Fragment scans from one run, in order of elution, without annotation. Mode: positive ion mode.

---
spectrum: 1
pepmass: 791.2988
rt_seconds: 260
peaks:
  407.148: 100
  408.152: 19
  425.159: 10
  409.154: 2
  426.163: 2

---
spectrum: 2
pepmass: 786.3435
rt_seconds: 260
peaks:
  385.166: 100
  285.076: 24
  386.170: 17
  315.087: 10
  355.156: 9
  227.071: 8
  257.081: 7
  255.066: 5
  286.080: 5
  325.144: 3
  299.093: 2
  387.174: 2

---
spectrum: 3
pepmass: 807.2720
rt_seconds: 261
peaks:
  423.122: 100
  424.129: 23
  423.180: 21
  424.174: 6
  425.287: 5
  425.257: 5
  425.213: 4
  423.057: 4
  407.148: 3
  492.224: 3
  412.298: 3
  399.202: 3
  423.241: 3
  421.240: 3
  422.211: 3
  426.218: 3
  387.186: 3
  759.351: 3

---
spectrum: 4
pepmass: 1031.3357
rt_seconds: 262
peaks:
  383.150: 100
  527.170: 37
  353.139: 32
  314.079: 27
  384.154: 20
  528.173: 8
  354.142: 6
  341.102: 6
  315.084: 6
  321.113: 6
  323.128: 4
  405.134: 4
  325.145: 4
  327.087: 3
  311.093: 3
  385.155: 3

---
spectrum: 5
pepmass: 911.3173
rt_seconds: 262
peaks:
  383.150: 100
  353.141: 36
  527.170: 33
  314.079: 31
  384.152: 25
  528.172: 8
  321.113: 8
  341.102: 8
  315.085: 7
  354.143: 7
  323.129: 6
  322.120: 5
  297.078: 5
  325.142: 4
  405.134: 4
  311.093: 4
  313.071: 3
  385.152: 3

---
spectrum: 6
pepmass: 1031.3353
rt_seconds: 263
peaks:
  383.149: 100
  353.138: 36
  314.079: 36
  527.170: 32
  384.153: 23
  341.103: 10
  354.141: 9
  315.084: 9
  321.112: 7
  528.170: 7
  311.090: 5
  325.144: 5
  323.127: 4
  327.087: 4
  405.130: 4
  297.075: 3
  313.071: 2
  355.147: 2

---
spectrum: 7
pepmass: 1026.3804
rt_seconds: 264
peaks:
  383.150: 100
  314.079: 36
  353.139: 34
  384.153: 19
  315.080: 7
  354.141: 7
  321.112: 6
  341.102: 6
  325.146: 4
  323.123: 4
  311.091: 3
  543.148: 3
  297.076: 3
  322.120: 3
  327.084: 3
  352.129: 2
  313.074: 2
  300.066: 2

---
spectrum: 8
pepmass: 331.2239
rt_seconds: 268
peaks:
  331.225: 100
  205.137: 4
  214.112: 4
  79.025: 4
  275.137: 3
  251.899: 3
  105.047: 3
  170.916: 3
  159.119: 3
  210.880: 3
  141.089: 3
  225.096: 3
  294.052: 3
  190.923: 3
  91.052: 3
  78.927: 2
  237.149: 2
  328.085: 2

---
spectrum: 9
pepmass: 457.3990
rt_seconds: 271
peaks:
  240.233: 100
  457.403: 66
  128.072: 16
  241.236: 11
  86.058: 9
  240.192: 8
  345.274: 6
  163.109: 5
  226.215: 5
  285.254: 4
  116.072: 4
  146.082: 4
  85.072: 3
  85.101: 3
  110.063: 2
  95.086: 2
  332.836: 2
  71.086: 2

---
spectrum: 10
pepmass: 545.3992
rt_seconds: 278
peaks:
  545.404: 100
  528.479: 10
  119.081: 8
  149.133: 4
  81.068: 3
  145.099: 3
  529.484: 3
  218.197: 3
  510.391: 3
  117.080: 3
  219.874: 2
  384.899: 2
  227.185: 2
  144.007: 2
  135.080: 2
  205.195: 2
  96.993: 2
  120.958: 2

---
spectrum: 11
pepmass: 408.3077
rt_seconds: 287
peaks:
  250.177: 100
  150.086: 27
  178.121: 18
  406.294: 17
  206.165: 15
  266.177: 15
  98.985: 13
  81.018: 13
  251.182: 12
  159.117: 10
  294.142: 10
  249.148: 10
  263.126: 9
  179.130: 9
  331.221: 8
  121.975: 8
  186.980: 8
  135.961: 8

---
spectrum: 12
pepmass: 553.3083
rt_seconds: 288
peaks:
  363.172: 100
  251.046: 85
  419.237: 61
  307.110: 60
  475.299: 29
  252.050: 13
  420.237: 10
  364.173: 10
  79.020: 9
  225.044: 9
  308.112: 8
  476.301: 7
  355.070: 7
  299.067: 7
  285.013: 5
  175.017: 4
  147.118: 4
  269.051: 3

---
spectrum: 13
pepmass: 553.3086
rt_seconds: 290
peaks:
  251.046: 100
  363.172: 81
  419.233: 78
  307.110: 40
  475.298: 37
  420.236: 12
  364.178: 11
  308.112: 11
  225.047: 9
  299.066: 9
  306.127: 6
  362.197: 6
  252.050: 6
  269.059: 5
  365.180: 4
  147.114: 3
  175.016: 3
  355.072: 3

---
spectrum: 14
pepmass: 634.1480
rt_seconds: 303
peaks:
  634.156: 100
  226.043: 2
  229.040: 2
  502.248: 2
  227.039: 2
  356.067: 2
  359.076: 2
  364.036: 1
  286.027: 1
  612.071: 1
  302.058: 1
  224.074: 1
  362.111: 1
  288.005: 1
  73.046: 1
  376.087: 1
  612.487: 1
  375.237: 1

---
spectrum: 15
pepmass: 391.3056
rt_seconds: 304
peaks:
  391.308: 100
  79.021: 14
  95.015: 5
  118.032: 2
  147.084: 2
  149.028: 1
  111.117: 1
  192.959: 1
  77.002: 1
  97.036: 1
  101.031: 1
  127.094: 1
  90.055: 1
  374.154: 1
  134.991: 1
  362.104: 1
  141.002: 1
  153.094: 1

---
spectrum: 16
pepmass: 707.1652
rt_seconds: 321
peaks:
  707.172: 100
  73.046: 2
  287.009: 2
  91.058: 2
  301.065: 1
  373.103: 1
  375.086: 1
  357.062: 1
  227.049: 1
  149.043: 1
  224.062: 1
  305.030: 1
  285.013: 1
  283.049: 1
  95.089: 1
  227.198: 1
  434.091: 1
  226.046: 1

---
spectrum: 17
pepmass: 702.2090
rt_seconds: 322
peaks:
  299.062: 100
  225.043: 77
  355.071: 75
  371.102: 55
  285.008: 52
  223.064: 42
  359.029: 42
  429.088: 40
  73.046: 29
  167.057: 26
  356.067: 25
  91.057: 22
  445.125: 20
  300.060: 17
  297.085: 15
  286.012: 13
  360.031: 12
  357.070: 12

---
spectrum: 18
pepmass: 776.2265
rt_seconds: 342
peaks:
  299.061: 100
  355.067: 78
  225.042: 69
  285.010: 48
  300.064: 46
  371.099: 46
  223.063: 42
  356.073: 30
  429.091: 26
  359.027: 25
  283.032: 21
  91.058: 21
  445.119: 20
  430.087: 20
  149.044: 15
  297.084: 14
  503.109: 13
  73.046: 13

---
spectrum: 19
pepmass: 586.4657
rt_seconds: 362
peaks:
  142.051: 100
  414.324: 97
  160.060: 79
  100.039: 78
  402.322: 73
  474.350: 54
  302.195: 43
  254.174: 40
  190.073: 33
  415.325: 31
  88.039: 31
  200.168: 29
  456.335: 23
  326.196: 21
  118.045: 18
  178.075: 17
  274.193: 16
  102.046: 16

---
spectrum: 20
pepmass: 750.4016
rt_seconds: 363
peaks:
  709.383: 100
  710.385: 39
  711.383: 33
  693.352: 12
  694.356: 9
  695.354: 5
  712.380: 4
  331.144: 4
  333.068: 3
  269.092: 2
  487.182: 2
  387.200: 2
  147.117: 2

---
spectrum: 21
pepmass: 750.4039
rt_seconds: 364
peaks:
  709.383: 100
  710.387: 36
  711.382: 33
  693.353: 13
  694.354: 6
  695.349: 5
  331.147: 4
  712.388: 3
  487.188: 3
  387.210: 2

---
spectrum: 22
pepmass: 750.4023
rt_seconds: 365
peaks:
  709.383: 100
  710.387: 42
  711.384: 31
  693.350: 14
  695.350: 7
  694.357: 6
  712.386: 4
  331.146: 4
  487.184: 3
  653.324: 3
  387.210: 3
  147.117: 2

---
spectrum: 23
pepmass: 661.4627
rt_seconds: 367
peaks:
  661.468: 100
  549.339: 16
  437.217: 4
  550.342: 4
  438.219: 1
  551.333: 1
  291.109: 1
  637.252: 1
  657.882: 1
  118.995: 1
  439.161: 1
  347.017: 1
  462.381: 1
  615.598: 1
  596.268: 1
  308.083: 1

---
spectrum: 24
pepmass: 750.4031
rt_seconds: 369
peaks:
  709.383: 100
  710.389: 33
  711.382: 32
  693.351: 14
  712.384: 6
  694.354: 5
  695.346: 4
  387.212: 4
  331.145: 3
  653.320: 3
  333.068: 2
  147.116: 2
  696.363: 2

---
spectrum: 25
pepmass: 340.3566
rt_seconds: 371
peaks:
  340.360: 100
  153.957: 9
  184.889: 8
  300.888: 8
  84.075: 7
  111.112: 7
  322.351: 5
  297.339: 4
  154.159: 4
  321.052: 4
  256.056: 4
  130.999: 4
  150.953: 4
  107.966: 3
  145.085: 3
  226.863: 2

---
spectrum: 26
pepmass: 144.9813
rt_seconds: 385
peaks:
  121.966: 100
  131.961: 37
  98.950: 11
  90.939: 8
  103.957: 5
  123.965: 4
  75.945: 4
  80.936: 3
  133.959: 3

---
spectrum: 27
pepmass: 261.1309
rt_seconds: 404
peaks:
  261.131: 100
  170.996: 10
  210.893: 7
  159.106: 5
  180.941: 4
  95.935: 4
  232.958: 4
  228.890: 4
  220.866: 3
  230.863: 3
  172.991: 3
  175.999: 3
  105.018: 3
  135.006: 3
  199.035: 3
  129.066: 3
  150.925: 2
  206.118: 2

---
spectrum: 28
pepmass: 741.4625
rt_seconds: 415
peaks:
  663.459: 100
  495.268: 89
  607.397: 82
  551.332: 64
  439.203: 51
  383.141: 50
  496.270: 36
  327.076: 30
  440.210: 22
  664.458: 21
  552.337: 20
  307.109: 15
  363.169: 10
  664.396: 6
  608.400: 6
  385.143: 5
  335.923: 5
  362.335: 5

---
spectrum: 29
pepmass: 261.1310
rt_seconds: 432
peaks:
  261.130: 100
  170.982: 12
  156.962: 10
  162.987: 8
  110.953: 8
  75.946: 7
  200.899: 6
  131.076: 6
  161.096: 5
  122.941: 5
  146.070: 5
  164.109: 5
  174.068: 5
  124.964: 5
  155.060: 5
  112.951: 5
  243.901: 4
  132.923: 4

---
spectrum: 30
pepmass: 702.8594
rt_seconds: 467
peaks:
  226.953: 100
  158.964: 43
  90.977: 40
  362.927: 38
  430.916: 26
  294.940: 10
  498.905: 6
  227.957: 3
  363.937: 2
  228.955: 2

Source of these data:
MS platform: Maxis II HD Bruker q-TOF
Run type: standard
Title: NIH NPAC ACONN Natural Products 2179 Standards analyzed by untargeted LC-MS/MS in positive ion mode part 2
